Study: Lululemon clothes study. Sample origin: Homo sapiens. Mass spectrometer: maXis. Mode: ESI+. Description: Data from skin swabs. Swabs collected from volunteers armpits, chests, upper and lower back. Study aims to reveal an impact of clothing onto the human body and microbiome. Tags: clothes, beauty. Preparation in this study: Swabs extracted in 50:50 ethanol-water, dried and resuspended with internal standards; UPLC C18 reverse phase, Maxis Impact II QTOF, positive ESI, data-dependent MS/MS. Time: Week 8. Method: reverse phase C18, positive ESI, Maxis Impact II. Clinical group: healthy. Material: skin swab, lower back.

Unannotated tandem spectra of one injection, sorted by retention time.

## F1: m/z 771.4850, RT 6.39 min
# VERY STRONG, over 60%
771.489
# MEDIUM, 5 to 25%
207.110, 631.453, 685.378, 686.396, 693.474, 768.468, 769.483
# WEAK, up to 5%
171.103, 222.106, 290.168, 359.204, 533.335, 755.296

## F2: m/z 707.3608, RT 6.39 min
# VERY STRONG, over 60%
707.363
# MEDIUM, 5 to 25%
133.089, 178.119, 184.079, 191.107, 281.231, 311.215, 395.276, 413.197, 499.324, 587.420, 606.432, 607.420, 705.477

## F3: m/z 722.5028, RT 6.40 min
# VERY STRONG, over 60%
722.509
# STRONG, 25 to 60%
123.078, 133.086, 291.234, 644.498, 705.473
# MEDIUM, 5 to 25%
89.061, 258.150, 293.212, 441.700, 558.356, 719.419, 720.398, 720.434

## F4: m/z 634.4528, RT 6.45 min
# VERY STRONG, over 60%
632.400, 634.451
# STRONG, 25 to 60%
185.131, 201.136, 247.204, 248.212, 283.188, 319.217, 323.200, 335.313, 365.330, 405.913, 458.273, 477.740

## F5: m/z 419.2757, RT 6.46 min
# VERY STRONG, over 60%
419.278
# MEDIUM, 5 to 25%
127.042, 141.167, 163.077, 171.062, 188.091, 204.069, 204.186, 209.127, 218.103, 279.171, 279.221, 384.262, 403.173

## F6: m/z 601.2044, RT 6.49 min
# VERY STRONG, over 60%
601.205
# MEDIUM, 5 to 25%
89.062, 101.097, 144.078, 209.121, 212.168, 233.078, 235.084, 271.157, 381.090, 458.676, 479.166, 581.414, 592.373

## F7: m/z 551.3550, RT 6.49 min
# VERY STRONG, over 60%
551.357
# MEDIUM, 5 to 25%
95.055, 111.117, 125.101, 133.084, 162.046, 168.131, 196.128, 249.072, 428.280, 440.700, 477.230, 534.283, 549.334

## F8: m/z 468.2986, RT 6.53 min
# VERY STRONG, over 60%
468.301
# STRONG, 25 to 60%
177.114, 283.173, 452.350, 465.285, 465.804, 466.316
# MEDIUM, 5 to 25%
90.063, 133.088, 188.107, 207.141, 373.218, 448.370, 451.361

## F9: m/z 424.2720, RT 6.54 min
# VERY STRONG, over 60%
424.276
# STRONG, 25 to 60%
133.086, 177.096, 221.137, 239.153, 251.157, 324.326, 405.306, 407.277
# MEDIUM, 5 to 25%
85.104, 89.062, 95.092, 97.099, 113.129

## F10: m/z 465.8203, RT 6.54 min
# VERY STRONG, over 60%
283.173, 464.308
# STRONG, 25 to 60%
89.061, 133.084, 135.103, 217.116, 221.137, 235.207, 240.113, 391.242, 451.199, 451.370, 457.296, 463.302

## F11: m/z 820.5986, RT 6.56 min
# VERY STRONG, over 60%
820.595
# STRONG, 25 to 60%
133.084
# MEDIUM, 5 to 25%
131.073, 177.108, 179.119, 257.245, 328.209, 363.242, 406.217, 458.219, 476.281, 484.347, 501.275, 793.020

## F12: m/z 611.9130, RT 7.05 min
# VERY STRONG, over 60%
133.089, 177.115, 209.138, 217.133, 237.071, 341.240, 505.286, 505.801, 603.899, 609.975, 611.915
# STRONG, 25 to 60%
95.086, 223.108, 443.287

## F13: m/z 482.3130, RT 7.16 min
# VERY STRONG, over 60%
482.314
# MEDIUM, 5 to 25%
163.059, 177.112, 188.091, 195.011, 242.290, 262.207, 289.103, 290.126, 374.217, 377.225, 413.320, 451.293, 480.552

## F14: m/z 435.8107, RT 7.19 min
# VERY STRONG, over 60%
89.059, 133.089
# STRONG, 25 to 60%
152.101, 188.102, 221.110, 232.136, 239.146, 285.272, 329.192, 331.167, 377.210, 393.208, 417.353, 428.312

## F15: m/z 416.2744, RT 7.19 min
# VERY STRONG, over 60%
416.272
# MEDIUM, 5 to 25%
89.061, 113.138, 131.067, 135.105, 155.095, 197.231, 250.140, 303.701, 339.296, 413.771, 414.274, 414.331, 414.424

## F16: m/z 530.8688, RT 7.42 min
# VERY STRONG, over 60%
89.058, 117.091, 133.086, 144.080, 177.112, 417.235, 417.738, 463.244, 482.336, 507.297, 525.282
# STRONG, 25 to 60%
189.116, 378.799, 459.272

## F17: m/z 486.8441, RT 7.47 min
# VERY STRONG, over 60%
373.215, 485.257
# STRONG, 25 to 60%
81.035, 89.060, 133.085, 166.089, 177.111, 195.125, 232.124, 271.212, 283.172, 361.181, 478.332, 481.262

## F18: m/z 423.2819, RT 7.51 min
# VERY STRONG, over 60%
423.284
# MEDIUM, 5 to 25%
105.121, 141.172, 169.197, 181.092, 191.072, 218.071, 264.107, 284.181, 287.798, 293.225, 307.175, 406.362, 407.246

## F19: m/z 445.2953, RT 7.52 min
# VERY STRONG, over 60%
133.094, 139.034, 144.078, 149.132, 151.096, 171.054, 187.115, 214.154, 329.184, 329.687, 330.169, 361.325, 443.312, 445.295

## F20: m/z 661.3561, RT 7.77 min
# VERY STRONG, over 60%
661.355
# MEDIUM, 5 to 25%
109.065, 161.115, 165.131, 177.112, 343.242, 414.705, 425.263, 541.404, 541.501, 542.413, 581.271, 582.491
# WEAK, up to 5%
176.128

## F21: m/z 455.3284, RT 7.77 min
# VERY STRONG, over 60%
115.110, 117.090, 173.153, 233.175
# STRONG, 25 to 60%
81.031, 118.092, 175.134, 291.222, 292.213, 311.227, 430.288, 452.803
# MEDIUM, 5 to 25%
174.157, 224.170

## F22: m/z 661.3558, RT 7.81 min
# VERY STRONG, over 60%
661.357
# MEDIUM, 5 to 25%
541.406
# WEAK, up to 5%
117.096, 135.078, 173.102, 309.132, 365.154, 373.236, 392.204, 428.807, 513.365, 542.412, 581.399, 619.405

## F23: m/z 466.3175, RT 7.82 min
# VERY STRONG, over 60%
466.321
# MEDIUM, 5 to 25%
101.099, 115.110, 133.091, 231.193, 239.139, 331.186, 373.209, 384.317, 385.317, 395.207, 430.289, 449.392, 455.330

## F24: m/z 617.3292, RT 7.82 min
# VERY STRONG, over 60%
617.330
# MEDIUM, 5 to 25%
175.101, 189.158, 195.059, 249.180, 317.142, 364.139, 497.380, 534.384, 537.431, 555.334, 577.375, 577.873, 615.415

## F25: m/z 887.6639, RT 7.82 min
# VERY STRONG, over 60%
115.112, 173.152
# STRONG, 25 to 60%
101.094, 117.101, 174.157, 231.199, 237.172, 249.208, 289.232, 301.290, 350.259, 458.796, 555.357, 884.477

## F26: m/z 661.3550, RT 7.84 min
# VERY STRONG, over 60%
661.358
# MEDIUM, 5 to 25%
145.117, 541.408, 542.409
# WEAK, up to 5%
117.095, 215.107, 283.114, 371.230, 447.304, 453.343, 457.811, 552.531, 581.387, 645.001

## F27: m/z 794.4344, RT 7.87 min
# VERY STRONG, over 60%
673.482, 794.438
# MEDIUM, 5 to 25%
115.111, 133.088, 186.127, 438.278, 439.283, 488.317, 674.489, 675.492, 695.518, 791.065, 791.528, 792.163

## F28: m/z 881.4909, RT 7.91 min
# VERY STRONG, over 60%
881.489
# MEDIUM, 5 to 25%
761.541, 780.547, 802.589
# WEAK, up to 5%
123.080, 222.870, 264.842, 299.292, 303.153, 447.170, 457.244, 567.816, 762.542, 781.543

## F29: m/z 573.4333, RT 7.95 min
# VERY STRONG, over 60%
573.435
# WEAK, up to 5%
81.069, 177.110, 179.066, 195.120, 253.192, 261.115, 261.176, 408.677, 449.320, 533.675, 551.338, 571.389, 571.454

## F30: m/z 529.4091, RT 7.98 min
# VERY STRONG, over 60%
529.409
# MEDIUM, 5 to 25%
115.069, 117.090, 239.158, 268.197, 367.132, 495.331
# WEAK, up to 5%
225.096, 257.108, 347.328, 486.836, 496.355, 509.434, 524.801
